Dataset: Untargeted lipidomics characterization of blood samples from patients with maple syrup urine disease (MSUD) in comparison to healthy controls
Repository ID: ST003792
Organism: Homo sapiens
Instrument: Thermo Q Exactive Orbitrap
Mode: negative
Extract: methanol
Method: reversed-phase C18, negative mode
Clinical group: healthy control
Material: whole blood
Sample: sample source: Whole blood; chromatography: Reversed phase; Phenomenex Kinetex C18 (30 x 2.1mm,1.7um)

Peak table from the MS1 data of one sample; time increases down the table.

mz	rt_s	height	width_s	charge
146.9649	283	1.8e5	6	-
192.9580	283	8.1e4	5	-
178.9776	283	3.0e4	6	-
202.9870	283	2.9e4	4	-
157.0348	283	2.6e4	3	-
359.0154	283	2.3e4	3	-
271.9408	283	2.1e4	4	-
489.1912	283	1.9e4	4	-
403.0860	283	1.7e4	4	-
237.9924	283	1.6e4	2	-
392.9657	283	1.5e4	2	-
236.9922	284	1.1e5	4	-
299.0067	284	1.1e5	3	-
365.0322	284	6.3e4	3	-
238.9688	284	5.9e4	5	-
318.9745	284	4.5e4	3	-
174.0012	284	3.5e4	4	-
220.9958	284	3.4e4	4	-
317.9765	284	3.3e4	4	-
211.0583	284	2.9e4	8	-
447.0357	284	2.3e4	2	-
187.0093	284	2.2e4	4	-
258.9847	284	2.2e4	2	-
376.9880	284	2.0e4	3	-
400.9983	284	1.9e4	2	-
238.9887	284	1.5e4	2	-
253.1065	284	1.4e4	4	-
190.9854	284	1.4e4	2	-
356.9652	284	1.2e4	2	-
283.0290	284	1.7e5	3	1
316.9793	284	9.7e4	4	-
143.9904	284	8.4e4	4	-
398.9824	284	7.4e4	3	-
381.0099	284	5.9e4	3	-
280.9787	284	3.6e4	3	-
463.0127	284	3.6e4	3	-
362.9823	284	3.3e4	3	-
475.1753	284	2.2e4	4	-
320.9718	284	2.1e4	2	-
378.9563	284	1.8e4	2	-
419.2400	284	1.6e4	4	-
299.0438	284	1.6e4	4	-
447.2714	284	1.3e4	2	-
460.9594	284	1.1e4	2	-
329.2884	285	2.1e5	69	-
387.0268	285	2.0e5	5	1
171.0266	285	7.3e4	4	-
305.0599	285	6.5e4	3	-
320.9975	285	6.3e4	7	-
345.0161	285	5.1e4	3	-
325.0171	285	4.9e4	2	-
172.9572	285	3.6e4	3	-
480.9857	285	3.2e4	2	-
291.0079	285	2.7e4	2	-
407.0206	285	2.5e4	2	-
400.9776	285	2.4e4	2	-
198.9751	285	2.3e4	3	-
215.0048	285	2.2e4	3	-
154.9464	285	2.2e4	4	-
427.0193	285	2.2e4	2	-
321.0339	285	2.1e4	2	-
318.9950	285	1.8e4	2	-
161.0097	285	1.8e4	2	-
444.9858	285	1.7e4	4	-
238.9943	285	1.7e4	7	-
225.9944	285	1.7e4	2	-
373.0110	285	1.7e4	2	-
227.0537	285	1.6e4	2	-
209.0040	285	1.5e4	2	-
399.9799	285	1.4e4	2	-
144.0267	285	1.4e4	4	-
159.9746	285	9.8e4	70	-
282.9485	285	7.6e4	2	-
137.0264	285	5.4e4	5	-
263.0130	285	4.3e4	2	-
181.0087	285	3.8e4	2	-
127.0001	285	3.6e4	4	-
238.8917	285	3.5e4	3	-
348.0011	285	3.4e4	6	-
260.8739	285	2.8e4	2	-
176.9833	285	2.7e4	2	-
160.9729	285	2.7e4	16	-
364.9515	285	2.6e4	1	-
178.9624	285	2.6e4	2	-
298.9226	285	2.5e4	2	-
306.0769	285	2.0e4	3	-
832.5476	285	1.8e4	2	-
987.5009	285	1.6e4	2	-
728.5612	285	1.5e4	8	-
240.0589	285	1.2e4	12	-
157.9932	285	1.0e4	14	-
966.5199	285	2.5e4	5	-
347.0035	285	2.1e4	10	-
779.5798	285	2.1e4	10	1
1398.8933	285	1.3e4	6	-
743.5433	285	9.5e3	6	-
348.9992	285	9.1e3	4	-
161.0994	286	7.2e4	6	-
203.0920	286	5.5e4	6	-
198.8966	286	3.4e4	4	-
174.9332	286	2.1e4	7	-
139.0220	286	1.9e4	4	-
217.0713	286	1.8e4	4	-
717.5281	286	1.7e4	6	-
161.0810	286	1.5e4	9	-
137.0232	286	1.3e4	6	-
714.5090	286	1.3e4	7	-
247.0824	286	1.3e4	6	-
268.1558	286	1.2e4	7	-
253.1448	286	1.1e4	10	-
142.9430	286	9.9e3	3	-
261.1346	286	8.5e3	3	-
1138.2852	286	2.1e4	2	-
1138.1166	286	1.6e4	2	-
774.5456	286	1.4e4	5	-
276.8748	287	3.2e4	3	-
131.0337	287	3.2e4	11	-
471.2623	287	2.7e4	4	2
215.0558	287	1.2e4	3	-
1138.4530	287	1.1e4	2	-
380.2577	287	9.3e3	5	-
741.5278	287	9.0e3	3	-
220.0831	287	7.8e3	6	-
165.0184	287	4.8e4	6	-
196.9008	287	2.6e4	5	-
496.2706	287	2.2e4	4	2
456.2393	287	1.9e4	3	-
200.8923	287	1.5e4	4	-
205.0713	287	1.4e4	3	-
967.5261	287	1.3e4	5	-
457.2465	287	1.2e4	6	-
283.1918	287	1.0e4	5	-
248.0802	287	1.0e4	5	-
739.5120	287	8.7e3	2	-
965.5173	288	4.5e4	6	-
470.2547	288	3.3e4	4	2
722.5144	288	2.3e4	7	1
752.5557	288	1.9e4	6	-
481.2472	288	1.8e4	4	2
495.2628	288	1.3e4	4	-
378.2418	288	1.2e4	8	-
510.2377	288	1.2e4	4	-
777.5642	288	1.0e4	6	-
461.1166	288	1.0e4	11	-
283.2804	288	9.1e3	8	-
285.2074	288	8.8e3	3	-
243.1965	288	8.5e3	8	-
282.9848	288	8.3e3	3	-
166.0500	288	7.9e3	10	-
885.5508	288	2.8e4	5	1
740.5243	288	1.9e4	5	-
1397.8875	288	1.6e4	8	-
469.2456	288	1.5e4	3	-
411.0243	288	1.2e4	9	-
1366.5470	288	1.1e4	3	-
239.1651	288	6.5e3	2	-
522.2379	288	4.9e4	5	2
283.2576	288	3.1e4	8	-
671.4669	288	1.7e4	7	-
833.5168	288	1.6e4	6	-
344.9952	288	9.4e3	5	-
162.0187	288	8.2e3	7	-
305.2398	288	7.2e3	9	-
257.2124	288	7.2e3	3	-
468.2392	289	1.8e4	7	2
673.4822	289	1.7e4	5	-
329.0210	289	1.7e4	10	-
762.5324	289	1.6e4	6	-
699.4975	289	1.3e4	7	-
1395.8723	289	1.3e4	4	-
701.5125	289	1.1e4	4	-
861.5497	289	8.3e3	4	-
314.0788	289	7.0e3	8	-
788.5459	289	8.2e4	6	1
281.2407	289	2.6e4	5	-
410.9876	289	1.9e4	9	-
315.2543	289	1.2e4	9	-
434.9489	289	8.3e3	5	-
368.9200	289	8.0e3	8	-
229.1807	289	5.7e3	7	-
838.5607	290	8.4e4	6	1
786.5308	290	3.6e4	5	1
808.5143	290	3.0e4	7	1
744.1410	290	9.1e3	11	-
281.2323	290	7.2e3	7	-
858.5254	290	7.1e3	4	-
258.9009	290	6.6e3	3	-
368.9560	290	6.5e3	3	-
695.4665	290	6.3e3	4	-
836.5449	290	1.1e5	6	1
834.5301	290	1.0e5	7	1
832.5127	290	2.5e4	7	-
247.0176	290	2.4e4	12	-
352.9822	290	1.1e4	6	-
760.5140	290	9.4e3	5	-
279.2171	290	8.7e3	9	-
376.9070	290	8.5e3	7	-
672.4700	290	7.6e3	5	-
632.1735	290	7.5e3	4	-
201.8585	291	6.7e3	8	-
281.2420	291	1.9e4	5	-
247.0540	291	9.9e3	9	-
262.9917	291	8.3e3	9	-
222.0698	292	6.4e3	3	-
745.1384	292	6.2e3	3	-
141.0891	292	1.1e4	10	-
594.1236	292	8.3e3	7	-
285.2074	292	6.8e3	5	-
595.1016	292	6.1e3	3	-
313.0529	292	5.6e3	3	-
169.0497	292	5.1e3	3	-
179.0705	293	7.0e3	3	-
257.2124	293	5.0e3	2	-
192.0659	294	8.0e3	10	-
270.9789	294	7.1e3	8	-
319.2282	294	6.5e3	7	-
200.1368	294	6.0e3	3	-
200.0923	294	4.5e3	2	-
438.2947	294	7.2e3	4	-
141.0546	294	5.3e3	4	-
283.2804	294	8.2e3	3	-
202.0290	294	7.8e3	7	-
310.9353	294	6.4e3	6	-
281.2647	294	4.9e3	2	-
298.9319	295	7.9e3	7	-
334.8967	295	6.6e3	5	-
163.0754	295	6.4e3	8	-
136.0492	296	6.4e3	4	-
178.8876	296	4.8e3	2	-
225.1147	297	7.7e3	4	-
179.0705	297	6.9e3	3	-
